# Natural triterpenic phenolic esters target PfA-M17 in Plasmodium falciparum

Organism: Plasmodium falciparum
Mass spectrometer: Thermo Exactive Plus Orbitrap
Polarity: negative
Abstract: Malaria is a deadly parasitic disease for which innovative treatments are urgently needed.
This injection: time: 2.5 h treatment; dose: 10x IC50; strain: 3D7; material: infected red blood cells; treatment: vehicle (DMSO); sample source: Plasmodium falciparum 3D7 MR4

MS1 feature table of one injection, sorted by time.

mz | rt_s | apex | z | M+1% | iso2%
282.147 | 1120 | 2.9e6 | 1 | 14 | 32
474.353 | 1120 | 2.5e6 | 1 | 25 | -
252.159 | 1120 | 2.1e6 | 1 | 15 | -
292.175 | 1120 | 1.5e6 | 1 | 15 | -
291.170 | 1120 | 1.2e6 | - | - | -
294.217 | 1120 | 1.2e6 | - | - | -
475.337 | 1120 | 1.0e6 | 1 | 20 | -
501.353 | 1120 | 6.5e5 | - | - | -
547.431 | 1120 | 6.3e5 | - | - | -
251.175 | 1120 | 5.9e5 | - | - | -
374.253 | 1120 | 5.5e5 | - | - | -
497.394 | 1120 | 5.0e5 | - | - | -
406.279 | 1120 | 4.5e5 | - | - | -
307.189 | 1120 | 4.0e5 | - | - | -
461.358 | 1120 | 3.9e5 | - | - | -
531.399 | 1121 | 2.7e6 | 1 | 31 | -
346.239 | 1121 | 8.6e5 | - | - | -
331.223 | 1121 | 6.9e5 | - | - | -
462.306 | 1121 | 5.4e5 | - | - | -
493.347 | 1121 | 4.0e5 | - | - | -
251.139 | 1121 | 3.9e5 | - | - | -
501.333 | 1121 | 3.7e5 | - | - | -
370.314 | 1121 | 3.6e5 | - | - | -
470.322 | 1121 | 2.3e6 | 1 | 26 | -
527.368 | 1121 | 1.3e6 | 1 | 27 | -
304.175 | 1121 | 1.3e6 | - | - | -
303.191 | 1121 | 6.2e5 | - | - | -
255.159 | 1121 | 4.5e5 | - | - | -
268.227 | 1121 | 4.1e5 | - | - | -
550.384 | 1121 | 3.9e5 | - | - | -
357.274 | 1122 | 2.1e6 | 1 | 21 | -
523.373 | 1122 | 1.9e6 | 1 | 30 | -
467.311 | 1122 | 1.8e6 | 1 | 26 | -
484.337 | 1122 | 9.4e5 | 1 | 22 | -
515.368 | 1122 | 8.7e5 | 1 | 27 | -
382.306 | 1122 | 7.1e5 | - | - | -
468.342 | 1122 | 5.8e5 | - | - | -
556.394 | 1122 | 5.5e5 | - | - | -
438.105 | 1122 | 4.5e5 | - | - | -
610.477 | 1122 | 4.3e5 | - | - | -
535.373 | 1122 | 3.8e5 | - | - | -
481.326 | 1123 | 3.9e6 | 1 | 28 | -
469.326 | 1123 | 1.5e6 | 1 | 27 | 40
521.357 | 1123 | 1.2e6 | 1 | 28 | -
483.342 | 1123 | 7.6e5 | - | - | -
346.183 | 1123 | 6.6e5 | - | - | -
536.368 | 1123 | 5.9e5 | - | - | -
464.311 | 1123 | 5.8e5 | - | - | -
545.451 | 1123 | 5.6e5 | - | - | -
346.222 | 1123 | 3.3e6 | 1 | 19 | -
519.342 | 1123 | 2.7e6 | 1 | 28 | -
557.378 | 1123 | 2.4e6 | 1 | 28 | -
306.134 | 1123 | 2.2e6 | 1 | 16 | -
369.311 | 1123 | 1.5e6 | - | - | -
272.149 | 1123 | 1.4e6 | - | - | -
498.353 | 1123 | 1.2e6 | 1 | 26 | -
341.207 | 1123 | 7.4e5 | - | - | -
444.295 | 1123 | 6.7e5 | - | - | -
254.211 | 1123 | 5.7e5 | - | - | -
537.352 | 1124 | 4.0e6 | 1 | 32 | -
428.300 | 1124 | 1.8e6 | 1 | 24 | -
297.170 | 1124 | 1.7e6 | 1 | 18 | -
382.258 | 1124 | 1.4e6 | - | - | -
422.290 | 1124 | 1.2e6 | 1 | 27 | -
439.352 | 1124 | 8.6e5 | - | - | -
540.399 | 1124 | 8.3e5 | 1 | 34 | -
451.316 | 1124 | 8.1e5 | 1 | 29 | -
356.279 | 1124 | 8.0e5 | - | - | -
386.253 | 1124 | 7.0e5 | - | - | -
540.363 | 1124 | 7.0e5 | - | - | -
253.143 | 1124 | 6.0e5 | - | - | -
394.294 | 1124 | 5.6e5 | - | - | -
436.305 | 1124 | 4.6e5 | - | - | -
280.155 | 1124 | 4.4e5 | - | - | -
314.152 | 1124 | 4.2e5 | - | - | -
404.240 | 1124 | 3.9e5 | - | - | -
352.248 | 1124 | 3.5e6 | 1 | 22 | -
257.186 | 1124 | 3.1e6 | 1 | 14 | -
424.305 | 1124 | 2.8e6 | 1 | 27 | -
458.311 | 1124 | 2.4e6 | 1 | 29 | -
426.321 | 1124 | 1.8e6 | 1 | 23 | -
399.285 | 1124 | 1.5e6 | 1 | 21 | -
412.305 | 1124 | 1.4e6 | 1 | 24 | -
439.316 | 1124 | 1.1e6 | 1 | 27 | -
410.289 | 1124 | 1.1e6 | 1 | 26 | -
384.274 | 1124 | 9.9e5 | - | - | -
577.384 | 1124 | 8.3e5 | - | - | -
505.326 | 1124 | 7.8e5 | 1 | 23 | -
482.358 | 1124 | 7.6e5 | - | - | -
266.211 | 1124 | 7.5e5 | - | - | -
438.284 | 1124 | 7.0e5 | - | - | -
315.180 | 1124 | 6.6e5 | - | - | -
328.248 | 1124 | 6.1e5 | - | - | -
594.410 | 1124 | 6.1e5 | 1 | 32 | 45
581.378 | 1124 | 5.3e5 | - | - | -
423.285 | 1124 | 5.1e5 | - | - | -
599.389 | 1124 | 5.1e5 | - | - | -
350.232 | 1124 | 5.0e5 | - | - | -
427.316 | 1124 | 4.9e5 | - | - | -
472.149 | 1124 | 4.7e5 | - | - | -
